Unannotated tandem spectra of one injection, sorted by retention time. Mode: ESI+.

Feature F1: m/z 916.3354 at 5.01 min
832.782[182] | 832.050[999] | 831.365[251] | 800.981[240] | 799.974[409] | 796.022[158] | 755.223[232] | 748.040[149] | 747.745[233] | 747.412[170] | 746.954[152] | 716.947[758] | 716.077[207] | 715.934[895] | 715.655[129] | 714.899[124] | 684.894[162] | 683.918[142] | 670.974[266] | 638.929[159] | 554.888[191] | 485.053[149]

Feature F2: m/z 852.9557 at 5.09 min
834.292[17] | 809.125[20] | 758.298[24] | 716.965[19] | 709.388[53] | 708.413[233] | 707.401[689] | 706.823[18] | 706.413[999] | 593.991[17] | 589.867[34] | 561.186[13] | 560.255[30] | 542.022[14] | 422.803[13] | 421.024[21] | 400.140[21] | 399.168[158] | 398.189[374] | 381.209[20] | 333.804[16] | 292.959[22]

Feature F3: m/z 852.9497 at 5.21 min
833.234[50] | 822.198[93] | 789.303[49] | 773.429[63] | 766.274[48] | 708.385[529] | 707.568[196] | 707.349[815] | 706.582[258] | 706.349[999] | 601.147[66] | 598.210[77] | 591.990[57] | 585.204[71] | 528.159[130] | 403.432[48] | 399.110[143] | 398.170[206] | 397.929[47] | 319.783[51] | 261.959[53] | 254.960[58]

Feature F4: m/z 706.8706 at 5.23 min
690.116[131] | 689.174[175] | 687.929[154] | 681.678[112] | 675.272[315] | 670.242[101] | 645.959[81] | 631.240[74] | 629.178[240] | 609.210[151] | 563.329[119] | 562.326[80] | 561.223[478] | 560.433[278] | 560.246[999] | 502.991[128] | 454.720[73] | 449.399[76] | 410.834[132] | 399.132[84] | 398.295[227] | 398.088[120]

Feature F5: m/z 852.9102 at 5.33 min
836.339[266] | 836.155[258] | 820.196[234] | 819.397[351] | 755.525[321] | 751.997[248] | 723.773[215] | 708.390[253] | 707.515[424] | 706.278[999] | 704.123[251] | 638.209[254] | 616.928[206] | 585.182[224] | 579.148[230] | 574.014[416] | 539.084[507] | 472.928[197] | 463.772[202] | 432.897[236] | 429.867[221] | 382.916[292]

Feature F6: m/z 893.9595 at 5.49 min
614.660[84] | 614.055[339] | 613.120[172] | 612.093[212] | 597.041[180] | 596.276[99] | 596.031[484] | 594.019[146] | 579.070[112] | 578.092[999] | 577.648[157] | 576.113[93] | 561.102[119] | 560.047[733] | 542.053[202] | 526.938[121] | 508.955[244] | 490.982[243] | 472.960[96] | 393.910[95] | 333.896[417] | 315.937[89]

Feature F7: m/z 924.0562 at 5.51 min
904.155[133] | 862.455[115] | 645.147[999] | 644.191[281] | 643.703[194] | 643.267[132] | 643.045[376] | 642.123[506] | 628.223[211] | 624.065[111] | 612.061[122] | 610.927[172] | 610.000[134] | 609.368[125] | 582.174[127] | 578.290[123] | 578.037[133] | 575.985[122] | 574.924[253] | 561.020[153] | 560.041[117] | 542.039[122]

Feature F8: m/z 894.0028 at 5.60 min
858.319[22] | 615.135[193] | 614.607[36] | 614.145[999] | 613.130[91] | 612.148[141] | 597.108[44] | 596.279[50] | 596.090[248] | 594.993[22] | 594.051[34] | 584.166[24] | 579.143[25] | 578.118[207] | 559.980[22] | 548.072[24] | 545.027[26] | 508.953[41] | 393.918[113] | 334.906[24] | 333.838[45] | 315.839[26]

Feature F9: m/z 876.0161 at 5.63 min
859.357[247] | 856.187[373] | 840.192[197] | 829.336[245] | 818.086[226] | 791.289[318] | 753.960[223] | 683.116[211] | 614.091[574] | 597.772[299] | 597.163[245] | 596.048[746] | 595.591[225] | 595.122[550] | 594.933[464] | 594.089[999] | 592.941[453] | 540.967[214] | 460.956[204] | 434.990[185] | 430.914[287] | 315.959[281]

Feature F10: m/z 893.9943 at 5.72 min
876.310[605] | 875.328[734] | 847.471[489] | 785.242[382] | 781.328[401] | 762.041[459] | 748.470[487] | 634.213[390] | 633.031[520] | 632.172[493] | 631.809[521] | 627.111[539] | 615.121[395] | 614.167[624] | 613.647[500] | 599.337[464] | 598.074[436] | 596.074[999] | 588.899[493] | 529.219[573] | 289.866[492] | 257.928[471]

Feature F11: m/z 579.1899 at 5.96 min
562.054[346] | 561.065[957] | 560.071[999] | 559.177[73] | 544.003[76] | 543.020[151] | 542.104[375] | 533.110[107] | 532.031[122] | 515.079[169] | 514.066[199] | 491.022[215] | 489.121[83] | 488.136[96] | 474.876[83] | 472.968[111] | 457.106[77] | 398.961[73] | 316.929[207] | 297.888[87] | 245.042[273] | 225.929[81]

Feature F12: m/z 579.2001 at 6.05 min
563.179[161] | 559.997[999] | 559.722[481] | 543.010[164] | 542.065[538] | 534.928[144] | 534.033[399] | 525.104[209] | 523.077[174] | 514.991[171] | 451.928[216] | 412.991[178] | 361.278[270] | 340.928[140] | 333.866[142] | 318.036[188] | 316.999[297] | 316.872[458] | 298.041[355] | 272.991[150] | 271.959[206] | 268.866[142]

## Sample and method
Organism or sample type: Fungi
Mass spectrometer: amaZon X
Preparation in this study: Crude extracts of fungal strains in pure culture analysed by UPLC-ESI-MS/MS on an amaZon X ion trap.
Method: UPLC-ESI-MS/MS, amaZon X
Material: crude extract of pure fungal culture
Setting: root endosphere isolate
Study: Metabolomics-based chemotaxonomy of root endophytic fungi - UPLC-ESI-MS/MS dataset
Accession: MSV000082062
